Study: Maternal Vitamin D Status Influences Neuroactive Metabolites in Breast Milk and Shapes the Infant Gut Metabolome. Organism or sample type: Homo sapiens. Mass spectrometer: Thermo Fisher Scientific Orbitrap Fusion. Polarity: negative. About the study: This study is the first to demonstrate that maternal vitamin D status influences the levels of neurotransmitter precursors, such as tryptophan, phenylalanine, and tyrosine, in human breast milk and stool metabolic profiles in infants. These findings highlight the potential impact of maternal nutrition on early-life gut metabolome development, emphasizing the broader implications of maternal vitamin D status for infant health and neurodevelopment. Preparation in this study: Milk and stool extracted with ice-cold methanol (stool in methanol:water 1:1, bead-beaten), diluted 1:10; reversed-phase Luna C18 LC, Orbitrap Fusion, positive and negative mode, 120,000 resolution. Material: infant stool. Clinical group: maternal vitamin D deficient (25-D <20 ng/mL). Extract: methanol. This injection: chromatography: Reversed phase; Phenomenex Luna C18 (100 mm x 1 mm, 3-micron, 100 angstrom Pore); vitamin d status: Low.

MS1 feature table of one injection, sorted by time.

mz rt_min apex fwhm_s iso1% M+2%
158.082 3.90 1.2e5 5 - -
112.986 3.90 3.9e4 6 - -
135.055 3.91 1.9e4 14 - -
232.976 3.92 6.9e4 18 6 19
345.051 3.92 3.4e4 24 - -
354.140 3.92 1.8e4 18 - -
134.054 3.94 1.2e5 11 2 -
332.020 3.94 2.1e4 10 - -
231.968 3.95 3.6e4 20 - -
320.020 3.96 5.6e4 12 - -
112.986 4.00 3.7e4 4 - -
277.973 4.00 2.3e4 28 - -
363.062 4.01 5.0e4 17 11 -
145.931 4.03 8.0e4 36 - -
207.931 4.03 7.4e4 26 - -
278.018 4.03 2.2e4 20 - -
117.019 4.05 5.3e4 7 6 -
121.029 4.05 4.0e4 2 - -
112.986 4.05 3.9e4 6 - -
145.051 4.05 3.7e4 7 11 -
146.939 4.05 3.9e4 38 - -
190.072 4.07 1.7e4 16 - -
207.931 4.08 8.1e4 3 - -
406.104 4.08 2.5e4 16 - -
276.018 4.09 6.1e4 23 11 -
129.056 4.11 8.3e4 11 - -
321.015 4.11 3.7e4 23 - -
121.029 4.11 3.6e4 3 - -
275.010 4.11 6.5e4 22 - -
118.927 4.12 2.7e4 82 - -
155.010 4.14 3.8e4 14 - -
111.020 4.14 2.3e4 18 - -
207.931 4.15 9.2e4 4 - -
121.029 4.15 3.7e4 3 - -
145.051 4.16 3.6e4 4 - -
437.943 4.16 2.3e4 22 - -
216.854 4.16 2.0e4 144 - -
112.986 4.17 4.0e4 5 - -
114.934 4.17 3.9e4 34 - -
145.051 4.18 3.6e4 3 - -
146.939 4.20 5.1e4 11 - -
112.985 4.20 3.4e4 2 - -
145.931 4.22 1.2e5 2 3 -
313.959 4.22 1.9e4 10 - -
243.062 4.23 1.8e4 20 - -
207.931 4.24 1.1e5 5 5 -
117.929 4.24 9.4e4 35 - -
166.018 4.24 4.5e4 13 - -
112.986 4.24 4.3e4 7 - -
121.029 4.24 4.1e4 10 - -
145.931 4.25 1.2e5 4 3 -
144.067 4.26 6.2e4 82 - -
207.931 4.27 1.1e5 3 - -
146.923 4.28 1.9e4 8 - -
202.072 4.28 1.8e4 6 - -
161.046 4.29 1.0e5 17 - -
155.046 4.29 4.0e4 21 - -
174.956 4.29 3.1e4 61 - -
341.954 4.29 1.9e4 18 - -
145.051 4.29 3.7e4 9 - -
145.931 4.31 1.3e5 4 - -
101.024 4.31 1.9e4 28 - -
207.931 4.34 1.2e5 13 - -
145.014 4.34 8.9e4 15 7 -
195.030 4.34 2.4e4 37 - -
146.923 4.34 2.0e4 10 - -
112.986 4.36 3.9e4 4 - -
123.946 4.38 2.3e4 51 - -
146.939 4.39 5.9e4 28 - -
128.035 4.40 3.9e4 9 - -
289.937 4.40 3.0e4 23 - -
121.029 4.41 4.0e4 5 - -
112.985 4.42 3.8e4 4 - -
145.014 4.44 7.9e4 8 - -
118.998 4.45 2.9e4 13 - -
145.931 4.47 1.0e5 3 - -
112.986 4.48 3.9e4 4 - -
121.029 4.48 3.9e4 3 - -
145.051 4.49 3.6e4 5 - -
115.921 4.53 2.4e4 67 - -
287.982 4.53 2.2e4 21 - -
163.061 4.53 1.0e5 11 - -
172.954 4.53 2.1e4 24 - -
288.965 4.56 2.7e4 18 - -
202.071 4.56 1.6e4 3 - -
129.056 4.57 8.8e4 47 - -
144.067 4.57 6.5e4 27 - -
145.051 4.57 4.6e4 9 - -
112.986 4.57 4.5e4 12 - -
218.944 4.59 1.9e4 24 - -
118.998 4.59 2.5e4 13 - -
216.944 4.60 1.2e5 21 - -
233.947 4.60 2.0e4 23 - -
286.973 4.60 2.0e4 22 - -
158.082 4.62 1.3e5 2 - -
121.029 4.62 4.1e4 13 - -
202.071 4.62 1.8e4 5 - -
259.946 4.62 1.7e4 23 - -
287.957 4.66 1.0e5 17 - -
287.867 4.67 4.1e4 22 15 -
